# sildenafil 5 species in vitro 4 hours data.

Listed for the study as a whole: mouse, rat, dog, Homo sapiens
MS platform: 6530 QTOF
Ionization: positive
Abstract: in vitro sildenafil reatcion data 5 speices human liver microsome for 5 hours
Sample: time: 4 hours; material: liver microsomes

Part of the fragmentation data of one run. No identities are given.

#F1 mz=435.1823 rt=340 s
mzs = [112.0514, 143.0696, 178.9417, 216.8689, 236.8663, 269.1088, 270.1130, 274.8329, 287.7945, 346.8243]
intensities = [12, 13, 11, 18, 13, 100, 57, 23, 21, 14]

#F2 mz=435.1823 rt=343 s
mzs = [240.0919, 243.0743, 264.1042, 269.1014, 270.1177, 277.0392, 287.8169, 297.1255, 302.0828, 332.8056]
intensities = [28, 47, 34, 100, 26, 28, 52, 92, 32, 29]

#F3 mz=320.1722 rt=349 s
mzs = [100.0723, 134.8999, 142.9488, 152.9066, 193.0999, 202.9076, 207.1681, 214.8601, 220.9213, 224.8849]
intensities = [15, 40, 56, 18, 46, 100, 16, 54, 58, 31]

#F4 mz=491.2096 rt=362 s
mzs = [100.1005, 101.1022, 281.1014, 282.0993, 284.1230, 297.0909, 304.8038, 360.8541, 473.1966, 475.1740]
intensities = [100, 39, 69, 23, 33, 27, 29, 14, 34, 35]

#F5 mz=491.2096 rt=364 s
mzs = [100.0962, 136.0735, 152.0550, 199.1747, 281.0904, 283.8043, 297.1315, 350.0779, 374.7957, 473.1974]
intensities = [46, 73, 93, 44, 64, 51, 59, 49, 100, 82]

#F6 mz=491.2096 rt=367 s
mzs = [100.0987, 134.0775, 136.0641, 159.0409, 191.0950, 232.8643, 267.8000, 270.8087, 281.1012, 407.7167]
intensities = [100, 24, 73, 25, 31, 33, 16, 15, 44, 30]

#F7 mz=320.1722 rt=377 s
mzs = [115.0378, 128.9403, 159.9186, 176.9600, 186.9120, 198.8678, 201.9232, 202.9098, 223.8714, 269.8236]
intensities = [16, 28, 25, 22, 28, 16, 20, 100, 18, 41]

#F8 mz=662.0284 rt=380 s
mzs = [120.9678, 136.0605, 142.0852, 198.9718, 266.9467, 314.9604, 344.1239, 372.0338, 394.9307, 431.9971]
intensities = [95, 99, 48, 100, 34, 50, 48, 34, 41, 34]

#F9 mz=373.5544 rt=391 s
mzs = [106.0259, 108.0453, 119.0412, 136.0630, 140.0169, 148.0765, 166.8691, 167.0813, 216.8570, 249.8743]
intensities = [12, 34, 17, 100, 15, 19, 12, 23, 14, 13]

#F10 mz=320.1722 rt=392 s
mzs = [109.1017, 152.9670, 155.9030, 184.8962, 186.9179, 200.9248, 201.9207, 202.9077, 219.9426, 318.2397]
intensities = [16, 18, 67, 55, 100, 38, 30, 87, 26, 24]

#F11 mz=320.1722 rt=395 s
mzs = [102.9427, 134.1024, 134.9653, 193.0886, 202.9105, 204.9151, 207.9200, 217.0496, 220.9109, 274.8362]
intensities = [35, 21, 23, 30, 100, 33, 37, 17, 23, 47]

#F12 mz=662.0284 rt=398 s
mzs = [159.0383, 200.9301, 214.0746, 266.9406, 278.9370, 312.0528, 314.9662, 442.1927, 452.0044, 531.9724]
intensities = [46, 75, 100, 67, 81, 96, 77, 70, 44, 68]

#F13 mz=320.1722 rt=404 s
mzs = [110.0710, 121.0193, 152.9037, 156.9025, 168.9070, 186.9047, 202.9083, 215.8671, 220.9176, 249.1791]
intensities = [28, 7, 16, 13, 17, 17, 100, 5, 13, 9]

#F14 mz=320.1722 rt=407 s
mzs = [121.0845, 146.9938, 154.8748, 156.9706, 158.9198, 202.9062, 214.8621, 220.9200, 223.9358, 304.8529]
intensities = [93, 22, 36, 16, 38, 100, 20, 52, 46, 18]

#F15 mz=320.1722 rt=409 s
mzs = [114.8833, 115.0487, 125.0600, 128.9997, 168.9035, 182.9211, 184.8984, 200.9294, 201.9201, 202.9083]
intensities = [38, 50, 16, 36, 29, 14, 75, 21, 26, 100]

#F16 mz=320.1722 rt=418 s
mzs = [122.9403, 125.0559, 133.0335, 149.0520, 159.8983, 180.9187, 202.9084, 220.9173, 225.8087, 240.8340]
intensities = [29, 29, 47, 24, 39, 18, 100, 16, 40, 49]

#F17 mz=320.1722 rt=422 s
mzs = [151.9021, 159.8933, 182.9125, 184.9085, 195.8559, 200.9180, 202.9078, 214.8576, 220.9166, 238.8741]
intensities = [24, 60, 61, 16, 16, 30, 100, 28, 42, 11]

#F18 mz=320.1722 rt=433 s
mzs = [122.9476, 123.0716, 127.0404, 137.0602, 147.0180, 150.9084, 152.0657, 170.9488, 202.9124, 243.9115]
intensities = [19, 44, 27, 25, 17, 32, 29, 16, 100, 21]

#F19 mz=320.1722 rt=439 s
mzs = [117.0018, 125.0619, 142.9513, 158.9982, 160.9572, 173.9601, 186.9291, 201.9174, 202.9102, 220.9175]
intensities = [20, 20, 24, 26, 17, 23, 37, 38, 100, 30]

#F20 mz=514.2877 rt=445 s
mzs = [117.0492, 120.0801, 129.9484, 269.1522, 308.1954, 370.8576, 376.7937, 384.1556, 398.8115, 453.2308]
intensities = [100, 39, 17, 9, 24, 12, 20, 12, 10, 19]

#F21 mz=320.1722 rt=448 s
mzs = [100.0518, 108.0895, 122.9455, 136.9779, 141.0257, 150.9078, 186.9101, 202.9138, 214.8638, 231.8543]
intensities = [23, 16, 36, 19, 17, 19, 17, 100, 26, 33]

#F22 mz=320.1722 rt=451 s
mzs = [129.1417, 140.9231, 140.9635, 142.9434, 152.9041, 188.0623, 198.8548, 198.9327, 202.9117, 230.8223]
intensities = [16, 15, 27, 18, 22, 21, 24, 14, 100, 15]

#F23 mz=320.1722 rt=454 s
mzs = [109.0268, 109.0605, 115.9580, 125.0588, 141.9131, 178.8988, 184.9016, 200.9232, 202.9023, 253.7826]
intensities = [56, 100, 16, 33, 12, 27, 34, 16, 17, 32]

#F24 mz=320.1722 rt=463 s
mzs = [112.1128, 152.9016, 172.8563, 172.9317, 183.9100, 196.9595, 198.9231, 200.9387, 202.9128, 212.8574]
intensities = [18, 46, 38, 16, 19, 38, 32, 11, 100, 14]

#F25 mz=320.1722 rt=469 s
mzs = [182.9045, 184.8952, 200.9221, 202.9102, 204.9149, 207.1176, 209.2241, 220.9143, 240.1323, 284.7423]
intensities = [44, 22, 18, 100, 20, 19, 13, 36, 17, 13]

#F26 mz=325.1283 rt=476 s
mzs = [113.9833, 116.0395, 140.0650, 142.9437, 192.9105, 202.9091, 212.8575, 216.8829, 228.9008, 262.8891]
intensities = [16, 11, 17, 28, 18, 100, 15, 24, 13, 13]

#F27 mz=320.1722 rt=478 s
mzs = [100.0501, 105.0700, 115.0538, 124.9371, 125.0658, 129.0205, 134.8971, 187.0719, 202.9087, 220.9228]
intensities = [20, 26, 25, 16, 19, 12, 17, 8, 100, 15]

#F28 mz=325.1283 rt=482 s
mzs = [109.0581, 134.8633, 152.9049, 163.0470, 176.8895, 176.9189, 202.9099, 220.9230, 222.8709, 227.8675]
intensities = [42, 24, 23, 17, 28, 16, 100, 37, 22, 41]

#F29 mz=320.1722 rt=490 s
mzs = [100.0472, 139.0833, 139.9555, 140.9557, 149.0456, 162.0982, 184.8960, 202.9017, 215.8617, 274.8359]
intensities = [75, 23, 34, 75, 49, 37, 43, 100, 34, 48]

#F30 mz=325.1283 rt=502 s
mzs = [112.0776, 140.9485, 146.9822, 156.0990, 187.0747, 202.9098, 220.8747, 244.8829, 262.8814, 282.8861]
intensities = [64, 92, 20, 28, 18, 100, 26, 24, 85, 17]

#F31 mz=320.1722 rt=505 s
mzs = [106.9467, 107.0488, 120.9477, 188.9174, 202.9114, 213.0612, 220.9220, 224.0644, 232.8657, 244.8736]
intensities = [23, 16, 16, 11, 100, 16, 36, 11, 13, 18]

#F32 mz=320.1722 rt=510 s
mzs = [100.0409, 110.9498, 120.0914, 137.9213, 158.9101, 159.8934, 184.8987, 186.9208, 202.9056, 241.9329]
intensities = [100, 17, 41, 23, 34, 15, 17, 27, 80, 58]

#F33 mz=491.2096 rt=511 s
mzs = [100.1052, 110.0728, 123.0420, 167.0799, 260.8329, 283.1201, 297.0970, 310.1352, 331.0918, 377.1154]
intensities = [21, 23, 26, 18, 28, 100, 19, 29, 21, 25]

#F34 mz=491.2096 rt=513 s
mzs = [100.0987, 164.9170, 253.1126, 259.0715, 280.8875, 283.1322, 284.1230, 310.1337, 310.8121, 476.1766]
intensities = [100, 17, 24, 64, 21, 15, 26, 38, 16, 19]

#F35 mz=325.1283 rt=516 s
mzs = [136.0471, 147.8978, 178.8838, 178.9296, 184.8969, 202.9130, 203.0553, 214.8642, 220.9215, 275.7769]
intensities = [17, 11, 36, 7, 12, 100, 16, 43, 24, 7]

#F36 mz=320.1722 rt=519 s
mzs = [118.9079, 119.0525, 120.0841, 120.9545, 120.9877, 127.9940, 147.0080, 154.9054, 168.8993, 202.9092]
intensities = [24, 16, 11, 5, 18, 13, 7, 24, 9, 100]

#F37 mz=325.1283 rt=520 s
mzs = [116.9674, 135.0175, 164.9571, 181.8680, 184.8996, 202.9093, 202.9646, 220.9175, 222.9227, 264.8933]
intensities = [53, 34, 35, 15, 33, 100, 19, 53, 14, 40]

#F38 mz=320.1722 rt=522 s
mzs = [100.0491, 108.0828, 115.9786, 120.0795, 144.0854, 150.0016, 157.9267, 202.9067, 220.9324, 224.8655]
intensities = [100, 24, 31, 44, 36, 42, 32, 76, 28, 46]

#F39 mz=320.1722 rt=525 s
mzs = [100.0472, 112.9772, 125.0593, 155.0134, 163.9560, 168.8980, 183.9148, 184.8945, 194.8900, 202.9093]
intensities = [100, 11, 14, 27, 18, 12, 23, 17, 24, 70]

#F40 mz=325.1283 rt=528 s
mzs = [109.0597, 112.9695, 131.0838, 138.9614, 144.8326, 174.9291, 181.9157, 192.8815, 202.9129, 220.9173]
intensities = [52, 26, 26, 100, 18, 23, 36, 17, 33, 53]

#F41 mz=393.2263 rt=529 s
mzs = [119.0336, 122.9558, 125.9091, 136.0590, 148.9859, 170.0960, 205.0946, 215.8620, 219.9038, 350.8922]
intensities = [100, 43, 31, 53, 35, 31, 37, 41, 31, 39]

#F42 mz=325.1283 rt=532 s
mzs = [101.0590, 122.9537, 132.9072, 134.9878, 135.0402, 136.9289, 176.8836, 202.9108, 220.9175, 221.0921]
intensities = [38, 56, 45, 100, 43, 74, 35, 63, 62, 37]

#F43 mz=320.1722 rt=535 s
mzs = [100.0530, 103.0309, 116.9179, 120.8999, 140.9628, 162.9047, 186.9211, 202.9094, 214.8664, 220.9140]
intensities = [20, 25, 41, 22, 35, 66, 23, 100, 41, 50]

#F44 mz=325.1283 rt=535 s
mzs = [130.9256, 136.9161, 148.9142, 176.8723, 202.9092, 203.0121, 220.8727, 220.9146, 244.8766, 280.8882]
intensities = [66, 30, 11, 31, 100, 12, 36, 23, 46, 36]

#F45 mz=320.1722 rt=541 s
mzs = [100.0495, 113.0664, 132.9295, 140.9560, 150.8826, 178.0740, 184.8985, 202.9031, 256.8213, 274.8370]
intensities = [100, 20, 17, 27, 46, 38, 36, 63, 19, 27]

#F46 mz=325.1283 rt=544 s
mzs = [150.9602, 154.9088, 154.9313, 176.8833, 178.9487, 186.9005, 202.9109, 203.0633, 220.9391, 227.8638]
intensities = [17, 18, 13, 24, 18, 14, 100, 9, 18, 39]

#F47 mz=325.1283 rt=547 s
mzs = [104.0531, 105.0735, 110.9601, 118.0855, 135.0780, 141.0064, 159.0361, 194.0943, 202.9136, 248.9788]
intensities = [31, 30, 13, 23, 27, 43, 49, 14, 100, 16]

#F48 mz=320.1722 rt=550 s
mzs = [100.0477, 117.0087, 120.0437, 122.0550, 152.8996, 154.9323, 168.9055, 186.9126, 188.1187, 202.9036]
intensities = [52, 29, 37, 25, 29, 34, 26, 17, 28, 100]

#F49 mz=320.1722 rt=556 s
mzs = [100.0459, 108.9608, 118.9833, 120.9502, 121.0867, 169.1074, 171.0835, 183.9528, 202.8993, 274.8508]
intensities = [100, 42, 21, 26, 35, 35, 27, 24, 46, 18]

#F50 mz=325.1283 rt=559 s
mzs = [113.9614, 125.0467, 150.9624, 173.1016, 173.1266, 176.8918, 200.9077, 202.9066, 220.9308, 244.8810]
intensities = [9, 12, 9, 12, 14, 15, 37, 100, 17, 9]

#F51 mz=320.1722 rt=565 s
mzs = [100.0470, 101.0475, 120.9570, 125.0592, 135.0030, 152.9052, 158.9054, 184.8916, 196.1046, 202.9108]
intensities = [76, 41, 20, 19, 28, 48, 19, 21, 19, 100]

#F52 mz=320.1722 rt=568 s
mzs = [101.0581, 105.0135, 110.9763, 113.0614, 113.0918, 125.0616, 145.0400, 165.0599, 198.9363, 198.9645]
intensities = [29, 11, 61, 42, 9, 100, 32, 11, 19, 11]

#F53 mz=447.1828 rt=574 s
mzs = [185.0675, 217.1035, 240.0686, 269.1055, 270.1042, 290.9161, 297.1348, 299.1483, 305.8098, 330.7971]
intensities = [10, 14, 8, 100, 17, 13, 12, 13, 12, 12]

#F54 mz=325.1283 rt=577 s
mzs = [106.9712, 119.0883, 132.9594, 134.9629, 157.0998, 157.1183, 158.1054, 176.8947, 184.9294, 202.9088]
intensities = [50, 35, 20, 64, 17, 14, 41, 16, 39, 100]

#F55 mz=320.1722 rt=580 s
mzs = [100.0498, 100.0844, 109.0597, 122.9360, 128.8690, 156.0220, 202.9132, 220.9265, 222.8534, 252.9492]
intensities = [100, 49, 34, 44, 66, 32, 92, 28, 35, 70]

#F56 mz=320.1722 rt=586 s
mzs = [100.0473, 112.9883, 136.9329, 140.9613, 142.1577, 146.9506, 184.8948, 198.8835, 202.9086, 214.8703]
intensities = [100, 9, 26, 10, 8, 12, 25, 38, 35, 15]

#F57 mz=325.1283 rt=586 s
mzs = [149.9249, 162.9131, 184.9040, 184.9417, 193.9232, 202.9077, 203.0105, 220.9201, 246.9047, 282.8892]
intensities = [24, 12, 53, 9, 18, 100, 6, 32, 15, 7]

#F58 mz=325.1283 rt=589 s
mzs = [110.9714, 113.0253, 128.9612, 138.9589, 165.9136, 200.1502, 202.9099, 216.8648, 220.8744, 220.9245]
intensities = [20, 94, 41, 22, 24, 13, 100, 42, 14, 32]

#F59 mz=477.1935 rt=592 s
mzs = [102.0528, 131.0471, 198.0798, 241.8076, 297.1301, 298.1427, 316.8144, 317.0583, 363.1093, 391.1226]
intensities = [53, 47, 73, 55, 68, 100, 56, 53, 54, 64]

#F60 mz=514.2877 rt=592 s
mzs = [101.0613, 131.0852, 147.0403, 147.0751, 159.1145, 288.0797, 300.8302, 300.9052, 301.9715, 346.7658]
intensities = [43, 18, 31, 15, 26, 38, 100, 13, 16, 15]

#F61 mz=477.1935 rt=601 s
mzs = [100.0954, 269.1047, 283.1131, 297.1376, 298.1437, 299.1512, 311.1557, 351.0805, 363.1077, 390.1288]
intensities = [33, 33, 12, 28, 100, 16, 15, 11, 26, 35]

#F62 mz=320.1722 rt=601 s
mzs = [100.0467, 100.9859, 118.0923, 136.9810, 163.0682, 184.8991, 198.0962, 202.9095, 220.9226, 243.0165]
intensities = [40, 14, 52, 9, 100, 26, 23, 43, 35, 14]

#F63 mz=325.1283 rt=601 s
mzs = [133.9025, 133.9351, 150.8869, 154.8989, 166.0809, 180.9369, 200.9222, 202.9076, 220.9158, 262.9061]
intensities = [42, 12, 10, 100, 28, 21, 78, 46, 67, 14]

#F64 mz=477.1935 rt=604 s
mzs = [100.0965, 269.1076, 270.1088, 283.1188, 297.1369, 298.1451, 299.1462, 363.1128, 390.1252, 391.1246]
intensities = [22, 54, 19, 16, 40, 100, 15, 18, 35, 14]

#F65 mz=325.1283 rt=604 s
mzs = [164.8709, 185.9145, 202.9071, 203.8788, 204.9073, 220.9167, 246.8910, 264.8943, 294.7836, 325.1305]
intensities = [27, 28, 100, 7, 29, 69, 14, 7, 15, 17]

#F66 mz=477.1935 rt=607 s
mzs = [240.0622, 269.1052, 270.1128, 283.1205, 297.1350, 298.1481, 299.1458, 317.0704, 363.1160, 390.1308]
intensities = [38, 61, 52, 59, 63, 100, 40, 37, 40, 64]

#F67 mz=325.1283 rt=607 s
mzs = [107.0790, 145.0069, 191.0393, 197.0779, 202.9038, 203.0678, 206.8218, 210.1878, 222.8737, 231.8538]
intensities = [18, 24, 22, 19, 100, 24, 20, 17, 15, 42]

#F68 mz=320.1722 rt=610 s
mzs = [111.8915, 125.0688, 134.8909, 140.9050, 140.9499, 159.9093, 162.9963, 184.9036, 202.9106, 216.1021]
intensities = [39, 20, 65, 19, 19, 19, 43, 28, 100, 41]

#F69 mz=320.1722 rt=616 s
mzs = [100.0504, 105.0680, 116.9170, 140.9646, 143.0810, 156.8940, 185.9637, 186.9140, 233.0106, 284.1306]
intensities = [100, 20, 26, 21, 36, 23, 62, 33, 21, 26]

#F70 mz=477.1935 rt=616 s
mzs = [174.0995, 267.1154, 269.1075, 271.1130, 297.1383, 298.1499, 338.8593, 363.1116, 364.1097, 390.1290]
intensities = [46, 40, 56, 35, 100, 37, 36, 46, 39, 94]

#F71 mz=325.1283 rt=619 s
mzs = [121.0613, 139.1107, 140.9527, 184.8903, 190.9450, 200.9181, 202.9051, 210.8795, 220.9209, 220.9677]
intensities = [12, 28, 39, 18, 12, 38, 100, 12, 18, 10]

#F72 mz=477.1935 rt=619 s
mzs = [196.9016, 242.0745, 249.0070, 269.0987, 291.8674, 298.1415, 298.2625, 341.8699, 368.1891, 421.2472]
intensities = [26, 100, 31, 23, 22, 23, 22, 30, 25, 48]

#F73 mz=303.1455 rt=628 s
mzs = [106.0643, 116.9726, 128.9919, 133.0982, 141.9213, 142.9527, 143.0090, 161.0871, 162.9609, 196.9539]
intensities = [23, 24, 18, 65, 39, 20, 30, 60, 17, 100]

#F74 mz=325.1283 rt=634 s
mzs = [128.8697, 132.0815, 136.8754, 144.0521, 164.8622, 170.8782, 184.9006, 191.0860, 202.9055, 220.9186]
intensities = [23, 61, 11, 10, 16, 20, 10, 12, 30, 100]

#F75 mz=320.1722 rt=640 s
mzs = [100.0526, 122.9388, 125.0623, 128.9503, 152.0735, 200.9402, 202.9081, 214.8525, 220.9253, 292.2334]
intensities = [100, 21, 16, 9, 8, 10, 58, 39, 13, 8]

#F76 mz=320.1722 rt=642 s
mzs = [100.0472, 100.9437, 101.0490, 109.0291, 112.1088, 126.0569, 126.9628, 133.0730, 156.9714, 276.8896]
intensities = [85, 24, 74, 53, 41, 100, 48, 25, 35, 29]

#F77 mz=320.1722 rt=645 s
mzs = [100.0476, 125.0588, 128.8714, 136.0595, 140.9098, 143.9245, 180.9673, 184.9053, 197.8599, 202.9108]
intensities = [43, 33, 18, 17, 20, 11, 14, 10, 24, 100]

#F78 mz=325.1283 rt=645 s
mzs = [129.0105, 132.9757, 150.9129, 172.9352, 202.9177, 204.9080, 214.8645, 220.9052, 221.8779, 230.8767]
intensities = [21, 23, 40, 22, 46, 26, 100, 15, 35, 22]

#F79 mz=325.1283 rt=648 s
mzs = [112.8802, 115.0523, 150.9124, 172.8605, 194.9056, 202.9091, 220.9248, 232.8676, 245.8075, 264.8946]
intensities = [31, 100, 18, 33, 50, 92, 38, 57, 16, 79]

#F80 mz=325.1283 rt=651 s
mzs = [108.9585, 118.9659, 178.9038, 194.8771, 200.9110, 202.9071, 206.9204, 214.8544, 244.8677, 269.7680]
intensities = [31, 18, 21, 36, 42, 100, 15, 23, 41, 47]

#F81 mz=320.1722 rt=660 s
mzs = [100.0480, 103.9593, 109.0580, 120.0905, 120.9569, 125.0611, 146.0579, 202.9241, 206.8719, 220.8784]
intensities = [100, 11, 12, 13, 7, 27, 11, 39, 16, 5]

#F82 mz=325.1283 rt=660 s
mzs = [101.0184, 119.0464, 127.8764, 134.0287, 161.9170, 184.8969, 192.8737, 201.8921, 202.9169, 220.9169]
intensities = [29, 29, 30, 54, 39, 100, 33, 26, 78, 59]

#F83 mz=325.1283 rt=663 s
mzs = [107.0732, 152.8958, 176.8819, 181.9118, 182.9075, 184.9495, 202.9101, 220.9223, 221.0612, 286.7812]
intensities = [20, 13, 9, 17, 18, 8, 100, 55, 10, 35]

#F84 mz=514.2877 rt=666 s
mzs = [102.0947, 122.0624, 146.1137, 161.0779, 164.0741, 180.1120, 283.1373, 341.1602, 378.7733, 422.8063]
intensities = [100, 32, 16, 42, 44, 55, 31, 35, 15, 14]

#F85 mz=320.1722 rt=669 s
mzs = [100.0444, 101.0566, 159.0797, 168.9100, 180.8890, 184.1263, 184.8979, 202.9168, 217.0430, 255.7282]
intensities = [63, 100, 26, 29, 7, 12, 25, 73, 10, 10]

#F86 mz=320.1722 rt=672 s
mzs = [100.0122, 100.0478, 125.0594, 127.0681, 161.1359, 177.0133, 182.9110, 202.9114, 244.8743, 250.9425]
intensities = [10, 100, 13, 12, 21, 30, 36, 41, 11, 10]

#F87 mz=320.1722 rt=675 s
mzs = [100.0488, 122.9458, 125.0519, 145.9071, 158.8994, 189.1109, 202.9052, 220.9210, 256.8226, 268.9079]
intensities = [100, 13, 13, 22, 12, 16, 68, 48, 16, 21]

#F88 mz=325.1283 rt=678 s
mzs = [119.0434, 124.9571, 131.0471, 160.8931, 176.9113, 188.9121, 190.8786, 194.8727, 202.9118, 245.2416]
intensities = [12, 20, 16, 16, 23, 52, 13, 21, 100, 21]

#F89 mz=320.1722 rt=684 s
mzs = [100.0493, 101.0449, 139.1210, 145.0530, 154.0389, 166.9144, 172.8657, 176.9187, 202.9096, 220.9223]
intensities = [100, 34, 53, 52, 27, 26, 26, 21, 21, 28]

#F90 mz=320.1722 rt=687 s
mzs = [100.0478, 118.9284, 133.0194, 136.0583, 150.9025, 184.8963, 202.9093, 220.9218, 242.0333, 262.8883]
intensities = [65, 20, 19, 31, 29, 30, 48, 100, 23, 24]

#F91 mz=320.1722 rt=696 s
mzs = [100.0499, 101.0440, 111.9763, 119.0100, 162.9060, 170.9741, 184.9010, 202.9021, 202.9511, 220.8388]
intensities = [100, 24, 12, 9, 19, 22, 38, 40, 7, 23]

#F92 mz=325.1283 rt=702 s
mzs = [106.0407, 128.0619, 152.9117, 160.9141, 196.9036, 204.8867, 220.9212, 244.8847, 246.8656, 266.0657]
intensities = [11, 53, 27, 12, 12, 13, 100, 26, 18, 34]

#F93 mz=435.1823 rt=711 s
mzs = [253.0733, 254.0810, 255.1195, 256.1179, 269.1366, 283.1208, 284.1230, 285.1349, 299.1185, 311.1494]
intensities = [8, 19, 12, 6, 7, 100, 27, 6, 9, 14]

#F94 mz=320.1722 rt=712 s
mzs = [100.0493, 125.0572, 144.8989, 156.0894, 159.9002, 168.8967, 186.1036, 202.9045, 220.9218, 242.8948]
intensities = [100, 23, 9, 8, 13, 21, 5, 37, 22, 8]

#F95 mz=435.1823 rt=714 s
mzs = [227.0922, 254.0818, 255.1267, 283.1205, 284.1229, 285.1259, 299.1149, 311.1499, 312.1585, 331.0859]
intensities = [5, 17, 14, 100, 33, 7, 14, 10, 12, 6]

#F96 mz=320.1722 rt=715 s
mzs = [112.9679, 120.9512, 125.0608, 163.0749, 171.0641, 186.9134, 202.9078, 203.1415, 220.9164, 257.0771]
intensities = [77, 33, 62, 36, 63, 56, 100, 55, 46, 34]

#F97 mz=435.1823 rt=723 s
mzs = [227.0992, 228.0935, 243.1006, 255.1022, 282.1122, 283.1189, 284.1235, 285.1199, 299.1145, 331.0821]
intensities = [14, 15, 14, 19, 15, 100, 34, 15, 18, 23]

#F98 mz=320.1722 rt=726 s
mzs = [100.0464, 101.0618, 116.0709, 133.1021, 194.8986, 198.9213, 202.9091, 218.1532, 244.8899, 302.0712]
intensities = [100, 22, 10, 11, 16, 14, 54, 13, 7, 7]

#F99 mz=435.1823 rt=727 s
mzs = [172.0473, 174.1086, 184.0534, 227.0847, 254.1040, 255.1190, 269.1309, 283.1182, 284.1298, 383.8529]
intensities = [12, 35, 11, 15, 13, 16, 11, 100, 26, 15]

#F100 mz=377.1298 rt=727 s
mzs = [166.0985, 169.9185, 240.0963, 241.1035, 255.1111, 256.1238, 269.0988, 283.1265, 284.1276, 312.1621]
intensities = [32, 19, 22, 19, 81, 19, 41, 50, 100, 21]

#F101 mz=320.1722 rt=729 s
mzs = [100.0476, 118.0946, 118.9800, 125.0612, 136.9373, 162.9716, 188.9035, 202.9084, 212.8717, 241.9016]
intensities = [100, 14, 12, 6, 7, 4, 12, 54, 6, 7]

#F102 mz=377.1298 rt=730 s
mzs = [136.0510, 226.0779, 228.1025, 255.0862, 255.1239, 256.1050, 283.1212, 284.1255, 285.1342, 312.1581]
intensities = [13, 23, 22, 26, 34, 14, 22, 100, 36, 18]

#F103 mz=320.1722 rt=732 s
mzs = [100.0472, 103.0313, 125.0502, 144.9338, 148.0780, 160.9080, 177.1013, 182.9093, 184.9055, 202.9035]
intensities = [100, 18, 17, 29, 38, 28, 28, 24, 31, 39]

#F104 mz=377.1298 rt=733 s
mzs = [136.0507, 166.0951, 227.0949, 228.1021, 255.1052, 256.0947, 283.1218, 284.1254, 285.1342, 312.1658]
intensities = [44, 31, 64, 26, 57, 62, 77, 100, 30, 30]

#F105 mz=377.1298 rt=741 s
mzs = [136.0509, 166.0986, 227.0919, 241.0978, 255.1122, 256.1103, 283.1195, 284.1285, 285.1300, 312.1592]
intensities = [37, 26, 32, 21, 45, 32, 40, 100, 28, 23]

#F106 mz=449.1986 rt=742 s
mzs = [254.0826, 255.1230, 282.1155, 283.1196, 284.1236, 285.1344, 299.1172, 311.1515, 312.1595, 331.0878]
intensities = [18, 26, 8, 100, 42, 10, 11, 18, 21, 11]

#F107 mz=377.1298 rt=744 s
mzs = [136.0521, 166.0967, 228.1011, 255.1193, 256.1019, 269.1026, 283.1206, 284.1273, 285.1308, 312.1598]
intensities = [32, 23, 14, 45, 33, 20, 51, 100, 19, 31]

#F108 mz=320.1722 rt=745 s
mzs = [100.0502, 101.0431, 121.0847, 124.9955, 140.0642, 158.9305, 182.9723, 188.8981, 188.9368, 202.9105]
intensities = [100, 48, 37, 6, 25, 9, 23, 6, 5, 35]

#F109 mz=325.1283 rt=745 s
mzs = [111.0132, 122.9678, 134.9588, 146.0637, 147.9482, 171.2206, 202.9039, 212.8856, 215.8705, 262.8766]
intensities = [27, 24, 38, 36, 16, 9, 100, 23, 9, 15]

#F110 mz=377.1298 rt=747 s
mzs = [136.0509, 166.0985, 227.0975, 255.1117, 256.0980, 283.1190, 284.1276, 285.1307, 312.1587, 331.0856]
intensities = [19, 26, 22, 41, 31, 42, 100, 24, 31, 13]

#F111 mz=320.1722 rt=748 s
mzs = [100.0482, 125.0603, 125.1402, 140.9112, 148.8988, 152.9073, 168.9013, 202.9050, 214.8673, 244.8684]
intensities = [100, 63, 15, 25, 41, 42, 34, 14, 22, 17]

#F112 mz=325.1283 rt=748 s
mzs = [105.0351, 173.0997, 192.8830, 194.8864, 202.9097, 207.1091, 214.8544, 215.8211, 220.9206, 234.9869]
intensities = [22, 43, 52, 14, 100, 13, 10, 20, 47, 14]

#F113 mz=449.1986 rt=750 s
mzs = [254.0829, 255.1161, 282.1113, 283.1200, 284.1250, 299.1130, 311.1505, 312.1563, 313.1639, 331.0869]
intensities = [16, 11, 7, 100, 33, 15, 17, 18, 8, 7]

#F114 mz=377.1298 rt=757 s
mzs = [136.0527, 227.0920, 241.1032, 255.1147, 256.1029, 269.1089, 283.1188, 284.1268, 285.1294, 312.1577]
intensities = [25, 28, 17, 32, 37, 16, 41, 100, 22, 38]

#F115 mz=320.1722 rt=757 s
mzs = [100.0480, 120.9612, 122.9682, 142.0148, 151.1107, 200.9304, 202.9098, 208.9496, 277.7453, 303.7240]
intensities = [100, 22, 36, 42, 33, 61, 47, 30, 20, 35]

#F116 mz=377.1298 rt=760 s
mzs = [136.0515, 166.0989, 228.0968, 241.0748, 255.1128, 256.1064, 283.1208, 284.1269, 285.1315, 312.1596]
intensities = [56, 24, 18, 20, 49, 27, 50, 100, 17, 41]

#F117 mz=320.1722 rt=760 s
mzs = [100.0505, 101.0805, 110.1030, 111.0819, 140.9610, 163.0372, 184.8913, 198.9955, 202.9103, 220.9178]
intensities = [100, 17, 54, 22, 15, 73, 41, 29, 27, 52]

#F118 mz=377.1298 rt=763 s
mzs = [136.0510, 166.0961, 228.0945, 255.1122, 256.1016, 269.1101, 283.1231, 284.1272, 285.1369, 312.1537]
intensities = [48, 42, 31, 71, 36, 31, 59, 100, 34, 32]
